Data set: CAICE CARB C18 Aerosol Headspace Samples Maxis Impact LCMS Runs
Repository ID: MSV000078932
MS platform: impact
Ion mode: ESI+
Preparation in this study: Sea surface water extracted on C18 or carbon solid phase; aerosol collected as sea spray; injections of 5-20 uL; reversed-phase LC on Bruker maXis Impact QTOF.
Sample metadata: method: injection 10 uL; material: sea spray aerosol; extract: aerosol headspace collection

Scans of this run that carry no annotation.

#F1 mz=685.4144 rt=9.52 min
MZ;height
177.106;48
187.939;43
280.884;44
348.275;45
375.229;43
605.417;44
620.065;40
682.015;57
683.032;100
683.350;45

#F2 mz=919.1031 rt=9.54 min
MZ;height
228.971;54
358.054;55
434.000;59
476.967;88
534.942;54
535.944;58
536.913;55
610.965;100
619.053;58
917.104;87

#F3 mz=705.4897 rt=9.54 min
MZ;height
211.007;69
495.232;90
551.297;86
607.358;100
621.061;95
622.067;53
642.038;56
643.040;77
644.046;75
663.421;95

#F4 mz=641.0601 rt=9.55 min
MZ;height
136.992;42
211.007;100
212.009;13
213.003;11
285.021;31
286.021;10
344.981;15
419.000;14
602.047;11
603.040;10

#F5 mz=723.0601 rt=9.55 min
MZ;height
514.990;17
619.056;26
641.040;26
642.045;20
663.019;100
664.017;68
665.019;47
666.014;23
685.389;68
686.398;18

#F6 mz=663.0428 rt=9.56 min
MZ;height
252.959;7
424.744;7
495.240;14
496.262;6
551.293;21
608.368;10
661.098;14
661.148;10
661.373;7
661.443;100

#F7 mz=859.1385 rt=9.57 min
MZ;height
130.089;8
148.070;10
223.079;8
236.175;9
355.078;11
357.047;12
367.001;9
416.022;9
429.245;9
859.136;100

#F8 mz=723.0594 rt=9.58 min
MZ;height
335.374;13
641.074;15
653.547;13
663.031;33
665.038;17
666.033;12
685.412;100
686.413;36
687.389;16
721.486;15

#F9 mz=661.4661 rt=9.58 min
MZ;height
184.068;25
184.889;13
223.056;24
224.053;16
401.977;13
496.300;13
536.954;16
537.948;13
584.121;13
661.461;100

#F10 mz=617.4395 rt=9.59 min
MZ;height
191.953;6
226.982;6
293.974;6
294.004;7
372.154;7
454.149;10
535.254;7
539.982;10
615.554;20
617.437;100

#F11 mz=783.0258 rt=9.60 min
MZ;height
119.060;29
122.094;25
618.138;17
679.039;23
680.060;18
681.029;15
723.001;100
724.003;73
725.006;32
725.993;16

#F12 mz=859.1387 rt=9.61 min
MZ;height
149.045;4
152.035;3
167.047;3
241.087;3
290.168;3
395.144;3
474.985;3
490.039;3
682.051;3
859.133;100

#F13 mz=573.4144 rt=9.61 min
MZ;height
104.994;5
184.882;6
194.191;4
199.172;5
281.047;4
346.780;5
447.390;5
454.929;5
571.379;4
573.415;100

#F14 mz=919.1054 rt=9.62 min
MZ;height
167.047;7
207.021;6
223.069;6
268.991;5
301.042;6
402.970;7
754.061;6
840.563;6
856.096;5
919.103;100

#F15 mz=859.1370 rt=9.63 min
MZ;height
169.058;5
297.075;5
300.020;4
460.956;4
541.243;4
611.989;4
623.383;4
637.076;6
818.542;5
859.138;100

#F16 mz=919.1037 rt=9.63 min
MZ;height
222.070;5
364.064;4
460.937;6
463.148;4
549.011;4
610.961;5
625.048;4
685.041;4
901.109;4
919.104;100

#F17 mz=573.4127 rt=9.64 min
MZ;height
144.979;11
184.884;9
219.207;9
250.937;9
349.769;10
361.064;10
411.288;10
492.190;9
533.270;9
573.415;100

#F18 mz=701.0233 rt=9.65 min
MZ;height
136.994;33
270.973;15
344.992;14
552.989;12
554.988;13
619.079;100
620.081;55
621.080;44
622.083;18
699.464;15

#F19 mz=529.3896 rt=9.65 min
MZ;height
159.069;7
209.079;4
268.986;4
366.923;5
385.189;4
450.311;4
469.087;5
526.263;5
527.383;6
529.391;100

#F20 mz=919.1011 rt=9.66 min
MZ;height
149.040;6
300.061;6
355.056;7
536.959;8
566.084;7
626.033;8
694.108;8
701.017;7
917.180;7
919.103;100

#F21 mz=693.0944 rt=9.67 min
MZ;height
147.060;9
149.039;6
225.050;10
401.976;6
402.972;8
415.018;6
417.025;7
420.985;9
475.982;6
693.094;100

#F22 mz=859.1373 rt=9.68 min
MZ;height
150.037;3
281.046;3
357.059;4
402.966;6
567.063;3
693.083;3
694.100;4
695.102;3
787.411;3
859.138;100

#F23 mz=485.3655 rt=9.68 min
MZ;height
162.902;7
180.957;9
182.889;8
186.994;6
223.016;7
272.966;7
316.169;10
412.749;9
443.350;8
485.367;100

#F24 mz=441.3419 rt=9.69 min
MZ;height
134.016;5
169.164;4
175.013;5
193.038;4
197.979;5
204.117;6
217.005;5
237.765;4
289.888;5
441.342;100

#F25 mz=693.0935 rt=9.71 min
MZ;height
149.040;5
223.063;5
282.047;7
283.045;5
358.073;6
402.970;7
403.963;4
417.029;5
475.993;4
693.099;100

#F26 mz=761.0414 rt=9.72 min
MZ;height
136.995;47
345.002;15
478.981;16
679.044;100
680.045;49
681.047;39
682.043;30
701.029;34
702.022;28
703.019;24

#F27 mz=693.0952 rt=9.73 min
MZ;height
218.806;9
346.977;9
357.054;11
377.200;9
421.980;17
489.070;12
545.066;9
689.503;14
691.138;21
693.097;100

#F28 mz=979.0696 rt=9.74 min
MZ;height
221.082;6
283.027;6
460.953;6
609.985;6
686.984;8
744.970;9
908.087;6
977.114;6
977.170;11
979.077;100

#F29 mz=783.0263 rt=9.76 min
MZ;height
136.996;35
270.980;29
344.998;40
679.045;46
701.027;90
702.029;100
703.022;75
704.030;28
723.010;62
724.007;39

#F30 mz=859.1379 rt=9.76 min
MZ;height
149.036;12
221.087;12
342.008;13
344.965;22
355.061;19
418.976;12
679.059;15
723.029;12
805.026;17
859.139;100

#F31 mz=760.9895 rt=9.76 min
MZ;height
136.998;48
270.980;39
344.998;66
345.999;25
679.045;76
680.051;49
681.047;31
701.028;100
702.028;71
703.035;47

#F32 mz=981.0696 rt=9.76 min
MZ;height
310.977;7
402.973;8
612.714;7
799.797;8
815.013;9
815.055;9
921.109;8
978.143;9
979.078;45
981.073;100

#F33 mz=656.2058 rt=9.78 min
MZ;height
211.016;88
285.031;41
355.059;35
467.089;100
468.088;32
469.087;32
470.084;30
541.110;68
542.103;78
615.127;53

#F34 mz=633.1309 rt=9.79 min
MZ;height
223.057;13
225.060;8
287.003;8
299.056;11
301.052;8
355.059;15
356.067;12
357.059;16
358.059;9
633.135;100

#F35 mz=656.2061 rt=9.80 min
MZ;height
211.017;82
285.031;30
467.088;100
468.088;42
469.090;56
541.104;89
542.108;34
543.103;36
615.122;26
616.126;29

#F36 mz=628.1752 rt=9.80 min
MZ;height
223.058;64
266.994;31
281.043;31
285.005;40
299.056;40
341.008;26
355.061;100
356.064;52
357.059;29
359.020;29

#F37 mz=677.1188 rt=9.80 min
MZ;height
149.041;3
199.165;3
211.198;3
416.071;3
477.999;4
496.259;3
551.315;3
589.406;4
663.442;4
677.122;100

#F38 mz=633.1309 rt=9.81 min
MZ;height
149.042;29
223.062;32
225.053;40
266.996;26
355.063;22
356.063;24
357.059;37
373.080;22
631.169;26
633.132;100

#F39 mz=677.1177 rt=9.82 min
MZ;height
104.990;12
266.886;18
495.255;15
551.315;16
552.336;14
599.183;18
604.473;12
607.388;17
675.448;12
677.116;100

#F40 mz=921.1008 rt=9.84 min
MZ;height
150.043;7
262.098;7
292.050;6
681.066;7
754.061;6
762.009;6
782.976;7
809.273;7
814.020;6
919.110;100

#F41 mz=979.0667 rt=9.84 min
MZ;height
149.041;9
319.852;6
670.943;7
760.997;6
813.042;9
816.062;6
817.940;6
872.556;6
977.163;7
979.073;100

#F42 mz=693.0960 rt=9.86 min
MZ;height
149.042;16
223.060;12
401.963;18
402.970;18
418.025;11
420.986;12
491.051;11
640.083;10
691.455;10
693.098;100

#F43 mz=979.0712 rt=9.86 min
MZ;height
147.078;10
224.055;9
266.887;8
281.057;8
332.954;9
723.045;8
730.905;9
852.066;8
907.055;9
979.074;100

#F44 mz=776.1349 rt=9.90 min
MZ;height
136.998;24
223.065;14
285.031;25
693.099;100
694.100;58
695.106;63
696.101;45
715.085;63
716.084;25
717.085;25

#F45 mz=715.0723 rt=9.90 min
MZ;height
136.998;55
211.014;55
285.032;39
286.038;31
287.035;22
601.079;29
608.971;27
676.087;24
677.096;41
715.078;100

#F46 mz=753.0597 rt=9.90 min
MZ;height
149.044;24
225.037;31
693.098;26
694.103;33
695.099;24
709.364;73
710.370;46
711.358;33
712.376;36
753.070;100

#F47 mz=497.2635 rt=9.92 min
MZ;height
184.889;6
252.113;5
291.056;5
366.069;5
385.144;9
441.210;54
442.207;10
442.223;5
478.218;5
497.268;100

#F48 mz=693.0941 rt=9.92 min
MZ;height
223.058;19
227.018;12
299.057;17
360.037;18
401.973;12
519.249;28
520.250;14
609.035;12
691.140;25
693.104;100

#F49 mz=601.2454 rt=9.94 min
MZ;height
130.157;2
519.251;100
520.251;30
521.259;10
522.265;3
599.381;3

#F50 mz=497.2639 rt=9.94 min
MZ;height
186.987;9
203.069;7
351.146;7
415.148;7
441.215;30
442.212;25
442.266;11
443.228;9
459.207;8
497.267;100

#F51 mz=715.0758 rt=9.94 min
MZ;height
136.997;71
211.017;40
285.033;100
601.075;45
602.074;35
603.071;32
675.091;49
676.092;28
677.088;35
715.082;96

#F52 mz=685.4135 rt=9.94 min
MZ;height
147.063;12
281.044;12
299.057;11
355.060;11
415.025;14
416.025;19
519.251;44
520.252;22
563.058;14
685.422;100

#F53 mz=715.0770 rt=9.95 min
MZ;height
136.996;44
269.001;24
285.035;100
286.031;30
359.056;22
475.000;37
601.078;40
675.086;63
676.091;18
715.086;67

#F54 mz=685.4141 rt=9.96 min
MZ;height
223.078;5
360.018;5
475.008;6
475.990;6
489.077;6
519.246;38
520.249;17
521.248;6
683.182;7
685.422;100

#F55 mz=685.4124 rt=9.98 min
MZ;height
269.868;16
341.003;13
384.131;13
489.068;13
490.038;13
519.251;100
520.250;26
521.255;19
654.242;14
682.392;14

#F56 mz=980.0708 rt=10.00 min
MZ;height
270.991;10
286.060;8
341.026;8
618.979;8
642.012;8
687.002;13
955.473;10
977.154;24
978.143;40
980.082;100

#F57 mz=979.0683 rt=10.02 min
MZ;height
239.084;9
344.959;8
356.052;8
477.983;11
685.569;8
740.112;11
874.151;9
897.979;9
977.139;16
979.080;100

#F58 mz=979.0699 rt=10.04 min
MZ;height
211.018;9
419.011;9
561.962;9
579.956;10
737.098;9
746.957;9
758.096;10
975.227;9
977.172;13
979.080;100

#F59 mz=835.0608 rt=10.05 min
MZ;height
136.996;33
211.017;34
344.998;28
753.070;23
755.072;25
775.052;66
776.048;100
777.052;51
778.048;36
779.048;23

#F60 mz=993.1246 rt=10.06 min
MZ;height
102.127;9
223.060;9
282.069;9
342.004;9
355.071;8
359.016;11
432.077;8
640.074;9
991.176;16
993.126;100
